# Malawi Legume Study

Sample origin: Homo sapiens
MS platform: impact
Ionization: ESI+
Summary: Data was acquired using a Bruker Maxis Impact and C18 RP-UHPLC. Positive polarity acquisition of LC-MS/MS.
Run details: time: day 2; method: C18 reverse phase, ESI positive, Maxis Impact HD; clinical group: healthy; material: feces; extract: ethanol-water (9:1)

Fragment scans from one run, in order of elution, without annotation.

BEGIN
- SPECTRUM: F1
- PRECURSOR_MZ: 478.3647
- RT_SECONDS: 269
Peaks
97.1033 <3>
112.0861 <4>
130.0789 <6>
159.1173 <3>
164.1269 <5>
182.1269 <5>
187.1566 <4>
192.0318 <3>
208.0629 <4>
212.9396 <3>
229.1183 <3>
292.1763 <4>
328.0470 <6>
337.1016 <5>
357.2873 <4>
373.2767 <4>
383.0944 <4>
383.3347 <5>
383.7802 <4>
385.0658 <4>
390.9176 <4>
391.2946 <9>
392.3083 <5>
398.3055 <4>
401.3429 <3>
413.0290 <4>
418.0067 <4>
421.1520 <4>
429.9970 <3>
449.2756 <4>
460.3512 <5>
475.3078 <5>
475.7836 <4>
476.2844 <4>
476.3574 <11>
478.3683 <100>
END

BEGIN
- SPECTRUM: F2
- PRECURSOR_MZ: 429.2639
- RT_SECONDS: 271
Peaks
105.0583 <7>
119.0866 <5>
147.1194 <7>
158.1308 <5>
159.1195 <6>
162.0845 <7>
182.1292 <6>
184.1208 <9>
187.1452 <8>
196.1276 <7>
200.1480 <7>
213.1667 <11>
235.1025 <8>
240.1805 <5>
245.1548 <6>
254.1675 <8>
274.1164 <6>
297.1619 <5>
299.2025 <8>
303.1355 <6>
329.2418 <8>
337.2509 <9>
355.0277 <6>
355.2264 <9>
355.2706 <46>
356.2751 <19>
357.2587 <5>
369.6890 <8>
373.2715 <26>
374.2794 <20>
375.2801 <7>
383.6920 <5>
409.3347 <6>
410.2686 <5>
412.2433 <8>
429.2660 <100>
END

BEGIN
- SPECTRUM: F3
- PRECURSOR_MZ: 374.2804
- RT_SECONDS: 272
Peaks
145.1021 <7>
159.1188 <7>
199.1501 <7>
213.1661 <6>
227.1815 <4>
239.1821 <11>
245.1557 <9>
254.2051 <6>
337.2544 <6>
355.2661 <100>
356.2693 <30>
374.2801 <10>
END

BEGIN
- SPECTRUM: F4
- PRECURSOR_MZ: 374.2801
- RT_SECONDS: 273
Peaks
145.1031 <5>
159.1182 <6>
185.1345 <4>
199.1501 <5>
213.1656 <6>
227.1806 <4>
239.1816 <9>
245.1562 <7>
254.2054 <6>
337.2549 <6>
355.2661 <100>
356.2692 <31>
374.2802 <11>
END

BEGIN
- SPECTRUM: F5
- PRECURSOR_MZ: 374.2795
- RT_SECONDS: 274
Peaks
133.1022 <4>
145.1024 <8>
159.1181 <8>
171.1174 <4>
185.1336 <5>
199.1507 <6>
213.1663 <8>
227.1802 <4>
239.1813 <9>
245.1553 <9>
254.2048 <6>
273.1875 <4>
337.2552 <6>
355.2657 <100>
356.2693 <33>
374.2794 <9>
END

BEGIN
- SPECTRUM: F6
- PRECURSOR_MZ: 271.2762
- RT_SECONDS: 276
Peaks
183.1768 <4>
224.1324 <2>
242.1412 <5>
254.2507 <49>
255.2533 <20>
256.2625 <4>
271.2776 <100>
END

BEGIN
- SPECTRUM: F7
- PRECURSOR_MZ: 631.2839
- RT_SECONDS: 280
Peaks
87.0434 <8>
166.0880 <11>
180.1026 <13>
222.0481 <10>
224.1232 <9>
229.9478 <9>
240.0544 <15>
242.0681 <8>
254.0763 <21>
256.0986 <16>
286.7934 <8>
288.9424 <8>
303.1765 <28>
314.1294 <8>
316.2355 <63>
317.2411 <8>
322.1308 <8>
336.1367 <11>
337.1122 <10>
338.0984 <11>
343.1172 <9>
347.1317 <54>
348.1364 <22>
348.9722 <8>
365.1429 <54>
400.1326 <19>
411.2381 <9>
422.0834 <8>
452.1855 <10>
459.3601 <11>
506.1996 <12>
508.1971 <10>
509.2115 <9>
561.0753 <8>
615.3160 <9>
631.2831 <100>
END

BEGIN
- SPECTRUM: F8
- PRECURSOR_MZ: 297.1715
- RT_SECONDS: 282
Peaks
95.0601 <24>
96.0639 <6>
112.0872 <18>
113.0875 <8>
124.0797 <5>
125.0821 <11>
126.0918 <19>
131.0745 <14>
154.0774 <27>
155.0799 <5>
164.0721 <9>
166.0883 <45>
167.0872 <7>
179.1008 <4>
180.1044 <28>
235.1313 <18>
271.1353 <8>
277.2480 <4>
291.1711 <7>
294.2579 <7>
295.1881 <6>
295.2590 <100>
END

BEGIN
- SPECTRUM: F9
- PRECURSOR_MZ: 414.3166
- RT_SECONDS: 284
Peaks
131.0851 <2>
253.1984 <2>
302.1860 <3>
328.1028 <3>
342.0893 <4>
343.1078 <4>
356.1251 <2>
357.1392 <3>
371.1407 <47>
371.3954 <3>
372.1461 <8>
385.1574 <3>
386.1569 <4>
387.1718 <3>
414.3119 <100>
END

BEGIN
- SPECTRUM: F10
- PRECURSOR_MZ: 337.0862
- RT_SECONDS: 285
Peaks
98.1029 <11>
112.0894 <11>
123.0495 <8>
124.0766 <11>
132.0947 <17>
134.0952 <8>
148.0770 <10>
150.0389 <12>
150.0986 <10>
151.1080 <9>
157.0801 <8>
168.0919 <13>
180.0752 <19>
180.1029 <99>
181.1005 <10>
215.0781 <14>
225.0632 <16>
228.1890 <10>
240.0570 <12>
242.0624 <13>
246.8818 <9>
248.2139 <11>
253.9411 <12>
254.1484 <11>
270.1477 <11>
283.1780 <11>
286.9653 <8>
293.1617 <9>
297.1535 <11>
303.0992 <12>
303.1691 <100>
304.7670 <9>
316.1484 <18>
319.2391 <10>
320.2738 <8>
335.1995 <15>
END

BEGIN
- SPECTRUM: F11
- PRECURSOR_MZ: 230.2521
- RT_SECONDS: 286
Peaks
76.9263 <5>
83.0598 <4>
97.9851 <7>
117.0899 <6>
139.1098 <6>
140.9813 <4>
146.1624 <9>
148.0874 <6>
166.9531 <4>
173.0884 <6>
188.0045 <5>
189.1019 <6>
195.1369 <6>
200.9858 <5>
202.1368 <4>
211.1399 <9>
212.2433 <22>
213.2466 <20>
216.0276 <4>
230.2496 <100>
END

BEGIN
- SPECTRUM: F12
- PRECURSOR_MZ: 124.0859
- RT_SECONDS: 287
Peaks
83.0608 <8>
124.0871 <100>
END

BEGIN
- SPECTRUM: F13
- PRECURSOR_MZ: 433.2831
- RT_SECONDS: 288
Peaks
86.0957 <9>
136.0681 <7>
137.0417 <33>
138.0446 <7>
155.0892 <7>
189.0069 <9>
213.1657 <7>
214.1736 <6>
237.9233 <8>
238.0930 <6>
241.1980 <7>
245.1732 <6>
257.1268 <6>
274.0312 <8>
280.9131 <5>
288.9020 <9>
299.1008 <7>
300.0211 <7>
301.1531 <6>
317.0775 <7>
329.0927 <6>
332.2195 <6>
345.2487 <7>
355.4293 <9>
364.6583 <7>
370.1730 <9>
372.1025 <6>
381.3227 <5>
399.1224 <6>
414.3036 <6>
415.2757 <8>
418.3056 <10>
431.2377 <6>
431.2826 <11>
431.3384 <8>
433.2867 <100>
END

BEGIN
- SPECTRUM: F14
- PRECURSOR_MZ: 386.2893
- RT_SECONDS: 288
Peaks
90.0591 <8>
124.1258 <6>
129.0655 <5>
133.1022 <6>
136.0726 <5>
139.1114 <7>
149.1335 <11>
153.1289 <8>
157.0623 <5>
173.1388 <5>
181.1469 <7>
189.1167 <7>
197.0166 <5>
197.1044 <9>
214.1430 <5>
240.0591 <5>
248.1607 <9>
253.1923 <8>
254.2513 <5>
263.2503 <7>
269.1194 <7>
281.2756 <5>
296.2057 <9>
297.2408 <6>
300.2407 <6>
305.0917 <6>
309.9849 <8>
329.8725 <6>
338.1092 <6>
349.0874 <5>
355.9512 <6>
363.9983 <7>
367.1650 <5>
369.2807 <5>
370.2874 <7>
386.2856 <100>
END

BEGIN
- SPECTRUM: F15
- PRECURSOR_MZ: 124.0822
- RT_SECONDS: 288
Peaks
102.9702 <100>
END

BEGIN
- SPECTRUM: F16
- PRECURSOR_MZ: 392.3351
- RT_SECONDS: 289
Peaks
95.0608 <13>
112.0878 <21>
113.0904 <1>
356.3122 <1>
374.3203 <29>
375.3228 <7>
392.3309 <100>
END

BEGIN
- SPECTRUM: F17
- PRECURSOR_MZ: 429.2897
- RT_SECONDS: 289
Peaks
116.0736 <6>
122.0629 <6>
129.0719 <6>
133.0656 <7>
134.0708 <7>
136.0648 <11>
137.0572 <9>
144.0798 <6>
147.0779 <6>
165.0902 <6>
166.0855 <6>
173.0955 <7>
173.1324 <6>
191.9039 <8>
197.1344 <7>
203.1897 <7>
204.9893 <8>
212.1140 <10>
215.1859 <9>
223.1205 <8>
226.1599 <9>
305.2106 <7>
327.7521 <11>
338.1768 <10>
341.1444 <7>
360.1758 <10>
365.1282 <7>
366.0287 <7>
381.9129 <7>
387.2293 <6>
408.2665 <7>
413.2917 <6>
413.3156 <9>
427.1670 <9>
427.2978 <10>
429.2875 <100>
END

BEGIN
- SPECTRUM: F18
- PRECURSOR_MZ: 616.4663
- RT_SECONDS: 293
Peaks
117.0927 <41>
172.9502 <35>
175.1356 <46>
204.9759 <26>
227.9283 <26>
243.9396 <28>
244.9291 <24>
245.9388 <67>
247.9353 <27>
253.1841 <24>
254.9270 <40>
265.9486 <40>
267.9508 <29>
269.9404 <50>
286.9469 <27>
289.9483 <28>
311.9533 <29>
313.1166 <24>
313.1541 <51>
349.9599 <32>
352.9485 <26>
365.3195 <54>
383.3422 <82>
393.9731 <31>
401.3503 <31>
413.2357 <38>
413.9802 <46>
455.9937 <35>
457.9943 <29>
493.1968 <28>
494.0094 <25>
511.2060 <58>
540.0078 <62>
558.0220 <35>
599.4426 <49>
616.4739 <100>
END

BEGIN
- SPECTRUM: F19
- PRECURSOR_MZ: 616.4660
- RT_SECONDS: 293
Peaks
117.0936 <44>
164.9223 <23>
168.0049 <28>
172.9430 <28>
174.1459 <23>
175.1351 <35>
202.0894 <26>
210.9216 <32>
212.2493 <22>
212.9157 <53>
214.9981 <25>
226.9753 <28>
232.1341 <26>
241.9470 <25>
243.9410 <23>
245.9385 <57>
265.9468 <27>
274.8156 <23>
274.9378 <25>
293.1349 <22>
331.9601 <23>
351.9638 <43>
352.9430 <23>
383.3354 <46>
393.9827 <30>
413.2340 <35>
447.2446 <28>
454.2047 <27>
455.9853 <32>
493.1979 <35>
529.2141 <30>
540.0172 <46>
555.2577 <24>
558.0049 <32>
599.4554 <48>
616.4705 <100>
END

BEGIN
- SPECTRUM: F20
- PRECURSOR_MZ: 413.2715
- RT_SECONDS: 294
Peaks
140.0701 <38>
147.1167 <8>
158.0975 <7>
164.9200 <6>
164.9849 <8>
173.1212 <9>
177.0356 <9>
182.0328 <9>
185.1319 <13>
199.1499 <10>
209.1158 <7>
212.9962 <7>
217.1564 <6>
224.1092 <8>
225.1684 <6>
226.0921 <8>
228.9212 <8>
239.1349 <9>
241.1814 <8>
241.9489 <7>
245.1836 <7>
249.1498 <8>
312.0443 <8>
313.0962 <7>
355.1152 <11>
356.2706 <7>
372.1463 <7>
376.0924 <13>
387.1117 <10>
391.0741 <9>
392.2646 <8>
394.0233 <13>
399.2901 <8>
410.0691 <7>
410.7569 <10>
413.2699 <100>
END

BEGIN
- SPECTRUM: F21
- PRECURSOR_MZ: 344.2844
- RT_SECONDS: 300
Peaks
85.0287 <44>
87.0330 <9>
95.0598 <11>
98.0988 <7>
99.9902 <7>
109.1042 <7>
112.0857 <18>
113.0896 <7>
114.1298 <6>
115.0890 <5>
119.0798 <6>
129.1474 <6>
136.1382 <6>
147.0716 <8>
162.1116 <6>
163.0803 <14>
164.0874 <12>
184.1756 <6>
227.1795 <6>
243.0919 <6>
259.1694 <5>
264.7957 <7>
265.2401 <6>
280.1754 <7>
285.1678 <5>
285.2064 <10>
289.1194 <5>
300.1105 <6>
321.0564 <6>
326.1791 <5>
328.2504 <6>
328.3194 <6>
329.6752 <9>
342.2412 <6>
342.2634 <6>
344.2825 <100>
END

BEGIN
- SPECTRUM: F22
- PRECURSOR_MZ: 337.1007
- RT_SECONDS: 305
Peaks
110.0629 <17>
117.0742 <16>
120.9988 <13>
126.0234 <23>
127.0364 <17>
133.0585 <12>
170.1203 <14>
187.1160 <13>
204.0486 <16>
217.1256 <9>
229.1166 <9>
233.1003 <9>
234.8346 <18>
238.0273 <19>
246.9198 <17>
247.2073 <10>
255.1449 <12>
262.0296 <13>
263.9523 <13>
266.8407 <9>
268.0912 <9>
283.1870 <13>
284.0288 <18>
289.1567 <14>
292.2417 <18>
298.2102 <12>
313.2065 <11>
318.0573 <9>
329.1817 <21>
334.9775 <10>
335.1850 <14>
335.2256 <100>
END

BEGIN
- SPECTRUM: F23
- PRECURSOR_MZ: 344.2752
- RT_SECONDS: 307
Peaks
81.0710 <6>
85.0273 <44>
91.0014 <3>
95.0584 <13>
96.0920 <3>
99.0543 <5>
105.0314 <4>
126.0665 <5>
164.0817 <4>
168.0203 <4>
182.1584 <3>
187.1167 <5>
207.0098 <5>
210.0357 <4>
223.1664 <4>
248.0039 <5>
249.1438 <5>
254.0866 <3>
274.0972 <6>
284.1963 <6>
285.2091 <10>
293.1649 <5>
299.0659 <4>
301.0869 <3>
302.0550 <3>
306.0994 <5>
314.1970 <3>
323.0031 <3>
325.2381 <9>
325.2734 <4>
326.1573 <4>
328.2608 <3>
342.3249 <3>
344.2788 <100>
END

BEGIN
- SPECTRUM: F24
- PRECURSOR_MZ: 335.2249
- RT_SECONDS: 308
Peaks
80.9459 <4>
83.0874 <4>
86.0954 <8>
101.0592 <6>
109.1032 <5>
110.0702 <6>
112.0865 <7>
126.0230 <25>
143.0887 <6>
149.0587 <12>
150.0536 <7>
152.0157 <5>
191.1631 <4>
211.2123 <10>
215.1247 <8>
221.1567 <4>
231.1101 <4>
241.1076 <5>
243.1143 <4>
266.9042 <5>
277.1456 <4>
303.1776 <7>
309.0917 <5>
309.1121 <6>
316.2845 <8>
319.2011 <6>
319.2834 <6>
324.1485 <7>
327.2153 <6>
333.1324 <5>
333.2062 <11>
335.2218 <100>
END

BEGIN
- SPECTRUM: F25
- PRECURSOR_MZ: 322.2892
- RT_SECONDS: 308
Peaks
95.0609 <21>
96.0646 <2>
112.0880 <24>
113.0900 <1>
304.2776 <1>
322.2891 <100>
END

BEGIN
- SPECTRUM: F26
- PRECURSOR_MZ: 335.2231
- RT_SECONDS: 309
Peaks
95.0659 <5>
105.0299 <10>
124.0475 <6>
126.0199 <20>
148.1124 <9>
150.0617 <7>
158.9273 <6>
162.1424 <6>
181.0884 <8>
183.9857 <7>
189.1127 <10>
191.9712 <6>
201.0165 <7>
201.1520 <7>
207.0166 <5>
222.9403 <9>
236.0101 <8>
251.2331 <8>
252.9713 <7>
256.7137 <11>
259.1968 <6>
263.2571 <5>
265.9644 <8>
266.9892 <10>
269.7931 <6>
273.0714 <7>
288.2295 <5>
315.1490 <7>
333.2021 <5>
333.2552 <7>
333.6632 <8>
335.2243 <100>
END

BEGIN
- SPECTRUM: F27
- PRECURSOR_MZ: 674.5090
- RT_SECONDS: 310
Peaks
129.0705 <12>
175.1390 <30>
186.1335 <17>
228.1680 <15>
233.2268 <11>
237.1560 <17>
258.0822 <11>
269.2705 <16>
284.1527 <15>
284.7003 <13>
344.1992 <17>
344.2267 <12>
363.0162 <12>
371.2399 <11>
399.2617 <17>
420.0919 <12>
447.7121 <12>
453.2136 <12>
484.3200 <24>
500.2477 <19>
505.3497 <13>
555.1917 <12>
562.1719 <15>
572.4382 <12>
573.2773 <15>
584.8062 <13>
630.1080 <13>
631.8677 <16>
632.0361 <17>
634.4047 <13>
641.6240 <12>
647.2134 <13>
648.0641 <12>
654.4555 <13>
658.4771 <18>
674.5131 <100>
END

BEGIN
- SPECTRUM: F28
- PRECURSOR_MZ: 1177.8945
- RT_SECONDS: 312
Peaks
357.2836 <100>
358.2869 <24>
375.2937 <10>
785.5983 <30>
786.6046 <16>
787.6078 <5>
END

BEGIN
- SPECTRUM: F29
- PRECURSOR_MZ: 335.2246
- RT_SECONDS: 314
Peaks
92.0784 <6>
109.1055 <7>
112.0849 <7>
126.0221 <12>
149.0588 <14>
171.1137 <4>
173.0927 <5>
175.1122 <6>
176.0665 <6>
180.1581 <6>
195.1203 <6>
213.0460 <7>
226.9978 <5>
245.9138 <5>
266.9832 <8>
299.9968 <7>
302.2253 <5>
316.3138 <5>
318.2253 <6>
319.3164 <4>
332.2277 <5>
332.8396 <5>
333.1979 <9>
335.2242 <100>
END

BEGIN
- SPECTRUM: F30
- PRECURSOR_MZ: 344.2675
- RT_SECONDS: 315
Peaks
85.0276 <9>
91.0506 <5>
95.0614 <9>
96.0704 <4>
115.0938 <4>
119.0880 <4>
129.0546 <4>
136.0642 <4>
153.0872 <3>
163.0767 <5>
181.0115 <2>
183.0552 <3>
185.0369 <4>
186.1565 <4>
191.1441 <3>
196.1234 <4>
232.0928 <6>
236.1337 <3>
240.1901 <7>
244.1115 <3>
258.1733 <3>
262.1304 <5>
268.0885 <3>
270.2761 <2>
279.0563 <3>
289.1329 <4>
292.9626 <4>
301.0727 <3>
303.1734 <3>
316.1645 <3>
317.0922 <4>
321.1938 <3>
325.2563 <7>
326.1819 <5>
327.2803 <3>
344.2715 <100>
END

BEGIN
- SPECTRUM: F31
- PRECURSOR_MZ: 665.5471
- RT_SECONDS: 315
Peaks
344.2705 <100>
345.2744 <30>
346.2750 <13>
END

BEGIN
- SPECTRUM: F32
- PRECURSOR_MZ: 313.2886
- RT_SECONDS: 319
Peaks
114.0925 <39>
131.1188 <70>
149.0615 <12>
254.2507 <7>
313.2888 <100>
END

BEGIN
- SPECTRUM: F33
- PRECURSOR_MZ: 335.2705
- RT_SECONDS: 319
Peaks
95.0613 <3>
112.0871 <2>
121.1011 <1>
131.0909 <1>
136.9325 <1>
137.1013 <1>
150.0670 <2>
172.9834 <1>
177.1436 <1>
189.2249 <1>
193.0829 <1>
207.1788 <1>
238.0874 <1>
263.9733 <1>
269.0866 <1>
279.2247 <1>
283.1340 <1>
291.1920 <1>
295.1238 <1>
308.1897 <1>
312.2058 <1>
315.7421 <1>
317.3046 <2>
333.1307 <1>
333.1519 <1>
333.2451 <1>
333.3369 <1>
333.3683 <1>
333.7528 <1>
335.2707 <100>
END

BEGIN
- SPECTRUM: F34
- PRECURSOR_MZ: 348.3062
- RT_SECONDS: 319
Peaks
93.0725 <2>
95.0603 <38>
96.0618 <5>
112.0879 <43>
113.0903 <2>
118.0904 <3>
124.0620 <2>
229.1315 <2>
268.1916 <2>
270.1692 <2>
280.9253 <2>
284.1708 <2>
289.1348 <2>
291.0039 <2>
306.9866 <2>
311.7486 <2>
311.9315 <2>
316.1957 <2>
318.1779 <3>
321.2880 <2>
329.2554 <2>
330.2899 <3>
331.2892 <2>
335.6562 <2>
346.2906 <4>
348.3065 <100>
END

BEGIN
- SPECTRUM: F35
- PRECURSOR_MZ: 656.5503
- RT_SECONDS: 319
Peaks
335.2704 <100>
336.2730 <16>
337.1090 <4>
338.1120 <5>
344.2716 <51>
345.2732 <8>
END

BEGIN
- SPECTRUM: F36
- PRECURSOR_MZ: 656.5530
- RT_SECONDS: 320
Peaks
117.0913 <6>
125.0346 <5>
163.0086 <5>
195.1133 <5>
275.0711 <5>
275.1698 <9>
299.0811 <5>
330.1695 <5>
335.2740 <100>
335.9185 <8>
336.2716 <17>
337.0989 <14>
337.2757 <5>
343.2268 <6>
344.2751 <86>
345.2753 <18>
346.2776 <7>
348.2934 <5>
370.2864 <9>
371.2877 <8>
377.1931 <5>
378.8669 <7>
396.9615 <7>
401.1077 <5>
438.6738 <5>
487.1356 <6>
517.0317 <6>
527.3440 <5>
570.7431 <7>
572.8095 <5>
575.2909 <6>
590.2523 <7>
598.1699 <5>
604.0564 <6>
638.4209 <5>
648.3639 <6>
END

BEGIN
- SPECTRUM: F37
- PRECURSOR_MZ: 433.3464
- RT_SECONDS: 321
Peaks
85.0651 <3>
95.0857 <4>
105.0700 <3>
112.0911 <3>
119.0896 <6>
130.0681 <3>
133.0674 <9>
144.1097 <6>
157.1041 <3>
169.0778 <3>
187.1280 <6>
187.1519 <4>
254.0942 <4>
264.0161 <6>
265.2579 <3>
281.1359 <3>
288.2982 <6>
326.7385 <3>
343.1731 <3>
362.0394 <4>
365.3121 <4>
367.3032 <3>
382.9865 <4>
390.1991 <5>
392.8869 <4>
395.3016 <8>
397.3183 <6>
401.2102 <4>
409.2652 <4>
414.3271 <8>
415.3272 <5>
416.3397 <4>
417.3500 <4>
428.2130 <4>
431.3317 <3>
433.3446 <100>
END

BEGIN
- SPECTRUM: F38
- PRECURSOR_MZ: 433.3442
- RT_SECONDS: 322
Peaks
103.0536 <4>
105.0720 <3>
133.0642 <6>
143.1139 <3>
159.0143 <3>
176.1614 <3>
206.0576 <3>
213.1624 <4>
225.1532 <3>
254.0860 <3>
264.1944 <4>
265.1557 <3>
276.2674 <3>
281.0436 <3>
281.1410 <6>
344.6722 <3>
364.1804 <4>
374.3312 <6>
379.3049 <3>
380.0320 <4>
391.2336 <3>
394.1321 <4>
395.2983 <5>
396.3054 <6>
396.3956 <3>
397.3123 <14>
411.7574 <3>
413.2941 <3>
413.3647 <4>
414.2873 <3>
414.3206 <3>
415.3299 <8>
416.3223 <7>
418.3475 <4>
431.1991 <3>
433.3467 <100>
END

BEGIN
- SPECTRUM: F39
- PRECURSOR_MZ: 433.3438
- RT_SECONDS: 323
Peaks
96.0470 <8>
108.0887 <9>
112.0864 <7>
131.0599 <10>
135.0085 <10>
135.0798 <7>
149.1312 <7>
158.0981 <7>
159.0052 <9>
185.0705 <9>
204.1954 <9>
226.0712 <17>
243.9288 <9>
244.1956 <8>
250.2647 <12>
267.1047 <10>
272.0287 <9>
282.1483 <9>
284.0207 <7>
285.6829 <9>
296.2110 <7>
321.2111 <14>
322.2306 <12>
326.3132 <9>
365.3607 <10>
366.3086 <12>
371.1670 <9>
377.1631 <9>
383.1545 <7>
396.3190 <10>
399.3285 <9>
414.3202 <16>
426.6896 <9>
431.2904 <8>
431.7613 <9>
433.3454 <100>
END

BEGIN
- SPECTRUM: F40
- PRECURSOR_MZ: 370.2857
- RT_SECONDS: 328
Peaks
81.0672 <21>
85.0277 <33>
95.0604 <100>
100.0756 <22>
112.0875 <99>
117.0758 <24>
122.0280 <28>
138.0695 <32>
145.0288 <22>
145.1357 <22>
162.1098 <20>
167.0810 <34>
207.1503 <23>
238.1142 <26>
247.9412 <46>
252.2664 <25>
260.1235 <20>
264.2204 <22>
264.2726 <69>
268.2762 <19>
276.2758 <22>
287.1348 <21>
297.0677 <27>
300.2730 <21>
310.2779 <32>
311.2283 <29>
327.1556 <32>
336.2897 <28>
339.7238 <20>
345.0262 <19>
347.1344 <21>
349.0088 <20>
349.0408 <22>
353.3441 <24>
354.3033 <23>
355.3135 <56>
END
